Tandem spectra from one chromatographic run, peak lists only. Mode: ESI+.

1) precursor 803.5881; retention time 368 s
mz = [339.1384, 507.2756, 508.2739, 800.6280, 800.7201, 800.7999, 803.5836]
i = [5.8, 9.1, 8.7, 4.5, 5.8, 6.9, 100.0]

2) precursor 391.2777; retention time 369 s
mz = [149.0000, 150.0040, 184.8669, 322.2455, 389.1963, 389.2279]
i = [100.0, 10.2, 8.5, 8.3, 6.1, 5.6]

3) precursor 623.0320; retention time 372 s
mz = [269.9237, 289.9318, 331.9449, 351.9516, 353.9481, 393.9640, 395.9601, 413.9719, 415.9668, 455.9835, 457.9797, 475.9908, 477.9861, 478.9843, 540.0039, 541.0064, 558.0159, 623.0317]
i = [3.9, 6.3, 11.5, 7.3, 4.2, 18.7, 3.9, 12.8, 12.8, 17.7, 5.5, 19.9, 35.9, 3.8, 87.3, 10.2, 28.3, 100.0]

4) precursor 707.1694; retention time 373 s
mz = [167.0344, 184.8666, 223.0478, 225.0432, 284.9996, 286.0032, 299.0509, 301.0504, 355.0627, 356.0606, 357.0623, 360.0196, 430.0790, 647.3895, 648.3940, 704.6343, 705.6458, 707.1691]
i = [3.8, 4.2, 10.1, 4.9, 6.4, 5.6, 14.1, 8.0, 10.6, 12.7, 5.2, 4.6, 4.1, 13.2, 4.7, 20.3, 9.7, 100.0]

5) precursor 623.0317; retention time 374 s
mz = [269.9241, 289.9322, 290.9159, 331.9452, 351.9514, 353.9491, 393.9642, 395.9595, 413.9712, 415.9670, 455.9836, 457.9793, 475.9896, 477.9858, 540.0043, 541.0080, 558.0160, 623.0313]
i = [4.0, 6.8, 4.2, 11.4, 7.5, 4.4, 20.9, 4.9, 12.5, 14.0, 19.0, 7.2, 21.9, 36.6, 96.9, 10.1, 30.0, 100.0]

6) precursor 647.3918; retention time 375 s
mz = [119.0599, 147.0946, 189.1465, 347.1749, 441.2839, 645.5055, 647.3941]
i = [2.7, 4.3, 2.7, 2.4, 3.1, 3.3, 100.0]

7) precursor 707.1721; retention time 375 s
mz = [149.0219, 223.0484, 224.0464, 225.0318, 285.0032, 299.0567, 301.0483, 355.0628, 356.0618, 357.0610, 360.0164, 361.0184, 372.0965, 373.0889, 431.0846, 704.6399, 705.6405, 707.1700]
i = [3.7, 6.8, 4.0, 3.3, 3.3, 3.4, 5.2, 8.1, 7.3, 10.8, 4.8, 7.2, 3.6, 3.6, 4.7, 12.0, 5.5, 100.0]

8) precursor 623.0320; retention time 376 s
mz = [269.9244, 287.9353, 289.9326, 290.9167, 331.9448, 351.9520, 353.9482, 393.9651, 413.9698, 415.9680, 455.9826, 457.9786, 475.9908, 477.9860, 540.0042, 541.0062, 558.0150, 623.0320]
i = [4.5, 4.1, 6.8, 4.3, 10.9, 8.3, 4.3, 19.6, 12.5, 12.5, 17.2, 5.8, 21.3, 34.9, 94.3, 10.5, 30.9, 100.0]

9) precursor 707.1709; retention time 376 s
mz = [223.0466, 225.0437, 284.9970, 286.9961, 299.0550, 301.0516, 343.0065, 355.0615, 356.0646, 357.0618, 358.0601, 360.0216, 361.0142, 362.0193, 431.0816, 704.6297, 705.6369, 707.1699]
i = [5.7, 3.1, 5.7, 3.3, 4.2, 5.3, 3.1, 7.7, 9.0, 11.9, 3.2, 4.4, 4.0, 2.9, 3.5, 8.2, 5.1, 100.0]

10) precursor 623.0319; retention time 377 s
mz = [289.9316, 290.9174, 331.9445, 333.9409, 351.9530, 353.9474, 393.9644, 413.9721, 415.9668, 455.9827, 457.9779, 475.9901, 477.9861, 540.0042, 541.0057, 558.0150, 559.0193, 623.0323]
i = [7.1, 4.7, 11.6, 4.7, 7.3, 4.9, 19.8, 12.5, 14.2, 18.8, 7.0, 21.5, 36.7, 92.3, 9.5, 31.0, 4.0, 100.0]

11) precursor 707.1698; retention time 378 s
mz = [167.0330, 223.0464, 224.0510, 286.9952, 299.0571, 300.0512, 301.0464, 355.0634, 356.0618, 357.0573, 358.0563, 360.0221, 361.0240, 371.0940, 373.0927, 704.6373, 705.6489, 707.1700]
i = [3.2, 6.1, 4.3, 4.9, 5.0, 3.8, 5.8, 8.4, 11.2, 11.0, 4.2, 3.9, 4.2, 3.2, 4.2, 7.2, 8.2, 100.0]

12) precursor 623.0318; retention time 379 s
mz = [269.9244, 289.9316, 290.9168, 331.9447, 351.9521, 373.9569, 393.9646, 395.9606, 413.9710, 415.9667, 455.9823, 457.9799, 475.9906, 477.9863, 540.0043, 541.0079, 558.0153, 623.0317]
i = [5.2, 6.4, 3.9, 11.3, 8.9, 4.3, 22.6, 5.0, 13.3, 12.6, 18.6, 6.1, 20.9, 32.5, 88.8, 11.2, 28.6, 100.0]

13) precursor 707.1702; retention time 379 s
mz = [223.0462, 225.0421, 299.0517, 300.0531, 301.0483, 355.0622, 356.0642, 357.0597, 358.0557, 359.0162, 360.0197, 361.0192, 371.0921, 431.0819, 432.0817, 704.6344, 705.6345, 707.1704]
i = [6.8, 2.8, 3.4, 4.4, 6.8, 13.1, 8.4, 17.0, 3.6, 7.2, 3.0, 5.2, 3.7, 3.4, 2.7, 14.7, 8.2, 100.0]

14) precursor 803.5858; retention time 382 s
mz = [219.1627, 255.1074, 284.8030, 413.2650, 507.2745, 508.2785, 800.7035, 800.7949, 803.5901]
i = [3.8, 3.5, 6.1, 3.9, 17.8, 7.3, 5.1, 4.7, 100.0]

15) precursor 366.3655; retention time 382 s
mz = [166.1023, 184.1149, 284.2819, 285.2851, 307.1398, 366.3669]
i = [4.7, 9.0, 100.0, 22.1, 3.4, 25.6]

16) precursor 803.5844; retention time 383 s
mz = [415.1757, 471.2327, 507.2696, 508.2733, 800.8030, 801.5840, 801.7951, 803.5881]
i = [3.9, 6.6, 14.3, 7.1, 7.5, 3.4, 4.3, 100.0]

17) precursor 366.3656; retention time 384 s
mz = [237.0952, 284.2822, 285.2873, 366.3665]
i = [3.2, 100.0, 16.5, 34.5]

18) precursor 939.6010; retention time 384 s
mz = [528.3115, 582.2321, 676.3656, 939.5982]
i = [2.4, 2.2, 2.4, 100.0]

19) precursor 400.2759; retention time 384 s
mz = [105.0430, 149.0708, 184.8686, 400.2750]
i = [5.0, 4.8, 6.7, 100.0]

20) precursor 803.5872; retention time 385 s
mz = [284.7994, 415.1660, 507.2700, 508.2790, 800.7980, 803.5856]
i = [3.1, 4.5, 18.7, 6.5, 6.9, 100.0]

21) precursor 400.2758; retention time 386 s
mz = [123.0174, 181.0665, 184.8736, 261.1359, 400.2766]
i = [5.6, 6.1, 5.1, 5.3, 100.0]

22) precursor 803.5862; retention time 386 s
mz = [105.0431, 135.0903, 219.1514, 323.1346, 415.1762, 507.2744, 508.2789, 642.5845, 800.6948, 800.8019, 801.6105, 801.7172, 801.7965, 803.5858]
i = [3.1, 2.8, 3.4, 3.3, 4.4, 15.4, 5.6, 2.8, 3.6, 8.3, 3.6, 3.8, 2.8, 100.0]

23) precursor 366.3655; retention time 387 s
mz = [88.0441, 123.0148, 138.1040, 166.1043, 184.1116, 284.2834, 285.2859, 366.3643]
i = [3.8, 3.2, 3.2, 4.4, 3.4, 100.0, 15.6, 24.4]

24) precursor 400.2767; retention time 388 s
mz = [399.3043, 400.2762]
i = [22.3, 100.0]

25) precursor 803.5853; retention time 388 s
mz = [219.1637, 507.2744, 508.2683, 800.6979, 800.8082, 801.5869, 803.5890]
i = [2.9, 21.0, 7.8, 2.9, 4.0, 3.0, 100.0]

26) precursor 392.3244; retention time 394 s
mz = [105.0399, 134.0723, 149.0002, 150.0049, 184.8685, 320.2314, 323.2510, 335.1715, 392.3251]
i = [3.9, 7.2, 42.5, 11.4, 4.6, 2.7, 3.2, 3.3, 100.0]

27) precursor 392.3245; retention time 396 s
mz = [134.0710, 148.9998, 251.1270, 254.9671, 320.2222, 322.2445, 323.2448, 335.1760, 392.3259]
i = [31.3, 68.6, 4.9, 4.1, 4.8, 10.8, 4.2, 5.4, 100.0]

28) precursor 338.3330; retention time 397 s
mz = [69.0369, 83.0535, 95.0555, 102.0613, 107.0582, 111.0515, 121.0752, 128.0829, 135.0931, 139.0905, 149.1102, 167.9725, 168.9762, 169.9686, 256.2513, 296.3210, 303.2977, 338.3307]
i = [5.8, 12.8, 11.4, 5.0, 5.4, 9.4, 10.8, 5.3, 10.2, 5.2, 4.5, 100.0, 9.7, 4.8, 16.8, 7.8, 4.6, 11.1]

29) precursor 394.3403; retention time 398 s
mz = [134.0723, 135.0760, 148.9992, 150.0040, 262.1300, 322.2426, 323.2500, 392.2348, 392.3201, 394.3406]
i = [11.2, 1.7, 2.5, 1.8, 0.7, 5.7, 2.9, 0.7, 2.6, 100.0]

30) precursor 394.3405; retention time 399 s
mz = [134.0723, 135.0756, 149.0020, 251.1557, 322.2434, 323.2488, 324.2546, 392.3247, 394.3407]
i = [14.1, 1.6, 0.9, 0.6, 4.2, 4.4, 0.8, 0.8, 100.0]

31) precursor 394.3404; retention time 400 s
mz = [134.0720, 135.0755, 149.0002, 322.2441, 323.2511, 324.2537, 394.3402]
i = [15.5, 2.2, 0.8, 5.6, 4.0, 1.1, 100.0]

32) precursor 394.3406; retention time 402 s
mz = [134.0718, 135.0753, 149.0011, 322.2437, 323.2505, 324.2542, 394.3405]
i = [14.2, 1.4, 0.6, 4.9, 4.6, 0.6, 100.0]

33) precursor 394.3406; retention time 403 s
mz = [134.0719, 135.0749, 322.2435, 323.2489, 324.2556, 394.3404]
i = [16.3, 1.5, 5.4, 4.4, 0.8, 100.0]

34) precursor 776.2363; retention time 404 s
mz = [167.0342, 223.0485, 281.0386, 284.9982, 297.0722, 299.0522, 300.0519, 355.0609, 356.0629, 357.0591, 359.0209, 360.0253, 371.0913, 372.0914, 429.0850, 430.0865, 772.7673, 773.7778]
i = [15.2, 27.2, 10.8, 25.4, 13.4, 44.4, 13.5, 100.0, 28.3, 27.7, 38.7, 16.1, 21.3, 11.0, 31.7, 12.9, 25.2, 19.9]

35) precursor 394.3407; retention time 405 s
mz = [134.0721, 135.0754, 322.2437, 323.2503, 324.2524, 394.3408]
i = [14.9, 1.4, 6.6, 4.6, 0.8, 100.0]

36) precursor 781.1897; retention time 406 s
mz = [223.0503, 225.0408, 284.9965, 299.0509, 300.0507, 301.0487, 341.0114, 355.0621, 356.0615, 357.0601, 358.0608, 359.0228, 361.0176, 371.0977, 372.0935, 373.0963, 431.0851, 781.1906]
i = [8.4, 5.5, 6.2, 6.2, 9.5, 7.8, 6.1, 18.7, 19.7, 21.3, 7.3, 5.7, 9.0, 5.6, 6.2, 6.9, 5.9, 100.0]

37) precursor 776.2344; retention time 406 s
mz = [167.0345, 223.0465, 225.0272, 281.0386, 284.9962, 299.0503, 300.0523, 355.0616, 356.0605, 357.0594, 359.0201, 360.0237, 371.0941, 372.0914, 429.0815, 445.1157, 772.7701, 773.7791]
i = [9.1, 32.7, 12.6, 8.9, 20.3, 43.9, 15.5, 100.0, 37.5, 16.1, 33.5, 13.5, 36.4, 10.1, 22.7, 10.4, 13.8, 15.6]

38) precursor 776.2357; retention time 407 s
mz = [149.0219, 223.0471, 225.0261, 281.0393, 284.9994, 299.0502, 300.0527, 341.0115, 355.0614, 356.0638, 357.0603, 359.0196, 360.0195, 371.0927, 373.0887, 429.0833, 772.7707, 773.7783]
i = [11.9, 26.2, 15.4, 13.6, 29.3, 55.4, 15.3, 16.1, 100.0, 28.5, 19.2, 38.0, 12.7, 26.1, 10.9, 15.5, 10.0, 13.9]

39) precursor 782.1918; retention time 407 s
mz = [223.0489, 268.9793, 283.0356, 284.8022, 299.0544, 301.0485, 355.0581, 356.0598, 357.0595, 358.0607, 359.0208, 360.0222, 361.0204, 373.0958, 374.0878, 430.0860, 431.0803, 782.1892]
i = [6.0, 4.0, 3.6, 4.2, 5.2, 7.8, 5.9, 9.6, 13.7, 8.6, 6.5, 6.4, 9.9, 4.2, 3.5, 6.9, 4.8, 100.0]

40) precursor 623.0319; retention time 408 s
mz = [289.9313, 331.9442, 351.9518, 353.9473, 373.9571, 393.9644, 395.9592, 413.9712, 415.9660, 455.9833, 457.9782, 475.9898, 477.9857, 540.0038, 541.0049, 558.0154, 623.0314]
i = [5.5, 10.4, 7.1, 4.1, 3.7, 19.1, 3.9, 13.4, 11.4, 17.6, 5.6, 20.1, 33.0, 83.1, 10.3, 29.3, 100.0]

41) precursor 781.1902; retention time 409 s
mz = [223.0479, 224.0524, 284.9987, 299.0500, 300.0513, 301.0519, 355.0622, 356.0620, 357.0589, 358.0607, 359.0198, 360.0185, 361.0195, 371.0948, 373.0917, 429.0856, 431.0848, 781.1902]
i = [12.9, 4.8, 6.8, 13.1, 8.1, 6.7, 18.3, 18.9, 27.1, 9.4, 13.3, 9.1, 11.0, 4.7, 8.4, 6.8, 8.1, 100.0]

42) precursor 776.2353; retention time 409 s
mz = [223.0495, 224.0467, 225.0271, 281.0381, 284.9976, 299.0501, 300.0521, 355.0628, 356.0617, 357.0603, 359.0201, 360.0206, 371.0944, 372.0926, 373.0840, 429.0825, 772.7749, 773.7755]
i = [24.2, 10.6, 12.7, 12.6, 24.3, 47.7, 13.3, 100.0, 37.4, 21.9, 30.6, 10.4, 32.8, 14.0, 10.0, 27.7, 11.5, 10.9]

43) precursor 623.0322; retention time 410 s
mz = [269.9252, 289.9317, 290.9156, 291.9270, 331.9442, 351.9517, 373.9556, 393.9639, 413.9712, 415.9668, 455.9838, 457.9799, 475.9915, 477.9857, 540.0043, 541.0070, 558.0143, 623.0312]
i = [4.3, 5.6, 4.1, 3.9, 10.5, 7.2, 3.8, 18.6, 10.6, 11.3, 17.3, 5.6, 17.5, 31.4, 81.8, 8.8, 26.5, 100.0]

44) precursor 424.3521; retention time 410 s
mz = [200.0891, 312.2221, 313.2258, 314.2281, 352.2544, 353.2589, 367.2142, 424.3542]
i = [15.1, 100.0, 24.7, 3.9, 20.3, 6.9, 4.9, 21.1]

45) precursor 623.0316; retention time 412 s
mz = [269.9256, 287.9365, 289.9320, 290.9168, 331.9451, 351.9518, 393.9643, 395.9585, 413.9720, 415.9673, 455.9830, 457.9802, 475.9910, 477.9855, 540.0047, 541.0082, 558.0153, 623.0319]
i = [4.5, 4.5, 7.0, 4.4, 11.3, 9.6, 21.8, 4.5, 12.2, 13.5, 19.8, 6.9, 21.6, 34.1, 91.9, 9.9, 30.2, 100.0]

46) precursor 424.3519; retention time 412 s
mz = [114.1003, 200.0890, 312.2223, 313.2257, 352.2552, 353.2571, 424.3537]
i = [3.7, 17.0, 100.0, 23.6, 20.9, 4.4, 23.0]

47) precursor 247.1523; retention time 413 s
mz = [80.9150, 124.0611, 125.0642, 148.0634, 165.0993]
i = [5.4, 100.0, 10.7, 13.7, 6.0]

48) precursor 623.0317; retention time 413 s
mz = [269.9241, 289.9317, 331.9446, 351.9518, 353.9469, 373.9578, 393.9642, 413.9718, 415.9672, 455.9826, 457.9813, 475.9898, 477.9858, 478.9854, 540.0044, 541.0074, 558.0156, 623.0313]
i = [3.9, 5.6, 10.0, 7.4, 4.1, 3.9, 18.9, 12.2, 12.5, 18.3, 5.7, 20.2, 33.2, 3.6, 90.7, 9.5, 27.4, 100.0]

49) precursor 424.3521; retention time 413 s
mz = [200.0896, 240.1227, 312.2220, 313.2249, 314.2291, 352.2548, 353.2589, 367.2207, 424.3521]
i = [18.9, 3.8, 100.0, 18.0, 4.1, 25.0, 7.0, 4.4, 20.6]

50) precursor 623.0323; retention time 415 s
mz = [289.9321, 290.9165, 331.9438, 351.9523, 353.9477, 373.9573, 393.9640, 413.9708, 415.9666, 455.9833, 457.9799, 475.9901, 477.9864, 540.0037, 541.0067, 558.0148, 559.0184, 623.0319]
i = [6.2, 3.8, 10.2, 6.9, 4.3, 3.7, 18.3, 11.1, 12.0, 16.1, 5.1, 18.9, 31.3, 84.1, 9.2, 27.9, 4.0, 100.0]

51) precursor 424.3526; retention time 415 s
mz = [114.0998, 164.0854, 200.0887, 312.2214, 313.2272, 352.2561, 353.2601, 367.2208, 424.3512]
i = [5.2, 4.1, 9.0, 100.0, 25.4, 27.8, 6.9, 3.9, 28.7]

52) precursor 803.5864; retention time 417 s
mz = [153.0298, 311.1335, 353.1858, 507.2716, 508.2900, 509.2776, 801.6381, 801.6920, 801.7902, 803.5873]
i = [2.5, 2.5, 2.1, 19.3, 5.6, 2.4, 2.8, 3.0, 2.0, 100.0]

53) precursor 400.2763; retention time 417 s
mz = [123.0149, 253.0916, 398.2793, 400.2773]
i = [5.5, 4.4, 4.6, 100.0]

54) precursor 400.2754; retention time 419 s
mz = [399.2119, 399.3020, 400.2773]
i = [5.0, 32.4, 100.0]

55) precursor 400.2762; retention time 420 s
mz = [195.0814, 219.1618, 400.2756]
i = [5.5, 4.5, 100.0]

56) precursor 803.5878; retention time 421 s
mz = [179.0480, 284.7991, 295.1381, 507.2719, 508.2739, 509.2877, 800.5790, 800.8083, 801.6233, 801.6899, 801.8051, 803.5858]
i = [2.4, 3.2, 2.5, 20.8, 6.6, 3.8, 2.6, 3.2, 3.4, 2.5, 2.6, 100.0]

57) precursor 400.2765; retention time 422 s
mz = [213.0385, 400.2759]
i = [5.7, 100.0]

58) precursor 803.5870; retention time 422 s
mz = [255.1045, 311.2863, 507.2715, 508.2862, 800.8165, 801.5842, 801.6434, 803.5875]
i = [2.6, 2.4, 12.2, 4.2, 2.8, 4.2, 2.4, 100.0]

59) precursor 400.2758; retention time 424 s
mz = [184.8708, 209.0602, 400.2770]
i = [3.7, 3.8, 100.0]

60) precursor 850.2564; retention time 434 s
mz = [223.0475, 225.0283, 281.0421, 284.9983, 299.0512, 301.0497, 341.0111, 355.0618, 356.0625, 357.0590, 359.0205, 360.0207, 371.0937, 372.0954, 429.0852, 430.0827, 431.0832, 445.1158]
i = [21.1, 7.9, 8.5, 17.5, 38.0, 7.5, 8.3, 100.0, 35.3, 17.8, 33.4, 9.8, 38.5, 13.5, 22.6, 8.4, 7.7, 14.4]

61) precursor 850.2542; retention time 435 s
mz = [223.0472, 281.0380, 284.9962, 297.0710, 299.0512, 300.0514, 341.0073, 355.0615, 356.0626, 357.0603, 359.0194, 360.0196, 371.0928, 372.0936, 373.0832, 429.0826, 430.0849, 445.1146]
i = [22.9, 8.4, 12.5, 8.4, 35.4, 10.1, 7.8, 100.0, 29.8, 23.4, 30.1, 11.1, 36.5, 9.9, 8.6, 25.9, 10.6, 10.5]

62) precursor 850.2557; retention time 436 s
mz = [149.0217, 223.0470, 281.0392, 284.9971, 299.0508, 300.0497, 341.0108, 355.0620, 356.0620, 357.0581, 359.0206, 360.0227, 371.0939, 372.0962, 373.0855, 429.0828, 430.0832, 445.1145]
i = [8.0, 19.9, 13.6, 16.1, 33.5, 9.3, 11.1, 100.0, 33.8, 17.6, 38.3, 14.9, 35.6, 14.8, 13.4, 22.4, 9.3, 12.8]

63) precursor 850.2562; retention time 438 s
mz = [73.0135, 167.0341, 223.0504, 225.0315, 281.0438, 284.9960, 297.0707, 299.0507, 355.0614, 356.0635, 357.0605, 359.0198, 361.0174, 371.0934, 372.0987, 373.0834, 429.0815, 430.0836]
i = [6.2, 8.1, 21.1, 14.6, 7.6, 18.5, 7.8, 32.6, 100.0, 32.1, 23.4, 23.8, 8.6, 47.7, 11.9, 6.5, 20.0, 6.5]

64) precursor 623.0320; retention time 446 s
mz = [269.9259, 289.9316, 291.9285, 331.9447, 351.9533, 393.9649, 395.9603, 413.9711, 415.9673, 455.9829, 457.9780, 475.9907, 477.9858, 478.9836, 540.0041, 541.0071, 558.0148, 623.0322]
i = [4.0, 6.7, 3.8, 11.1, 7.8, 20.0, 4.6, 15.0, 11.6, 17.4, 5.3, 21.5, 34.1, 4.3, 89.3, 9.8, 30.2, 100.0]

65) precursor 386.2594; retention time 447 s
mz = [153.0287, 197.0605, 237.0934, 325.1987, 384.2527, 386.2591]
i = [4.5, 7.6, 9.3, 6.1, 4.4, 100.0]

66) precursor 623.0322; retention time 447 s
mz = [289.9320, 291.9267, 331.9452, 333.9412, 351.9510, 353.9475, 393.9645, 413.9722, 415.9660, 455.9839, 457.9807, 475.9893, 477.9855, 478.9864, 540.0044, 541.0069, 558.0156, 623.0329]
i = [5.5, 4.5, 11.6, 4.2, 8.4, 4.9, 20.2, 12.4, 11.0, 17.3, 6.4, 16.9, 33.4, 4.3, 86.8, 10.4, 30.2, 100.0]

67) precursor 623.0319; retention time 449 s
mz = [125.9665, 289.9312, 291.9268, 331.9454, 351.9536, 353.9482, 393.9655, 413.9715, 415.9672, 455.9830, 457.9798, 475.9896, 477.9867, 540.0044, 541.0085, 558.0156, 559.0187, 623.0320]
i = [3.7, 5.3, 3.9, 10.0, 7.1, 3.7, 20.6, 13.2, 13.7, 20.8, 5.1, 21.0, 31.9, 90.0, 11.3, 31.8, 3.8, 100.0]

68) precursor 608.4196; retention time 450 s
mz = [105.0422, 123.0157, 137.0330, 270.9417, 271.1007, 605.4638, 605.5867, 606.4825, 606.5474, 606.5874, 608.4206]
i = [2.8, 3.6, 3.1, 1.9, 2.1, 2.0, 10.5, 2.5, 2.3, 6.7, 100.0]

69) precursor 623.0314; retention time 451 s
mz = [269.9249, 287.9369, 289.9317, 331.9442, 351.9522, 353.9479, 373.9575, 393.9644, 413.9711, 415.9658, 455.9845, 457.9805, 475.9904, 477.9860, 540.0045, 541.0052, 558.0149, 623.0319]
i = [3.9, 3.6, 4.9, 10.8, 7.5, 3.7, 4.1, 16.9, 12.6, 11.7, 16.3, 4.9, 19.6, 33.1, 77.2, 8.8, 27.1, 100.0]

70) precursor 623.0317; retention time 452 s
mz = [269.9253, 287.9379, 289.9305, 290.9146, 331.9450, 351.9515, 353.9480, 393.9651, 413.9712, 415.9677, 455.9838, 457.9795, 475.9909, 477.9858, 540.0037, 541.0076, 558.0157, 623.0316]
i = [5.3, 4.9, 6.0, 4.8, 12.7, 8.0, 4.8, 22.2, 14.8, 14.5, 15.9, 6.6, 23.0, 37.0, 94.0, 11.8, 32.8, 100.0]

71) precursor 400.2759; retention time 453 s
mz = [111.0536, 397.4183, 398.2457, 398.4186, 400.2766]
i = [2.9, 9.5, 2.9, 3.0, 100.0]

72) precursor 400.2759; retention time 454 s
mz = [93.0379, 102.9843, 123.0138, 197.0598, 206.1001, 255.1003, 397.4216, 398.4147, 400.2758]
i = [2.5, 2.4, 4.0, 2.4, 3.3, 3.0, 3.1, 2.6, 100.0]

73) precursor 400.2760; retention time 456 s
mz = [123.0166, 183.0424, 254.1298, 255.1048, 345.1423, 397.4191, 398.2046, 400.2767]
i = [5.0, 2.6, 2.3, 2.3, 2.1, 7.2, 2.3, 100.0]

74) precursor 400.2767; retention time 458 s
mz = [209.0612, 400.2749]
i = [3.0, 100.0]

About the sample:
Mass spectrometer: impact HD
Run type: pooled QC
Data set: Moorena bouillonii extracts
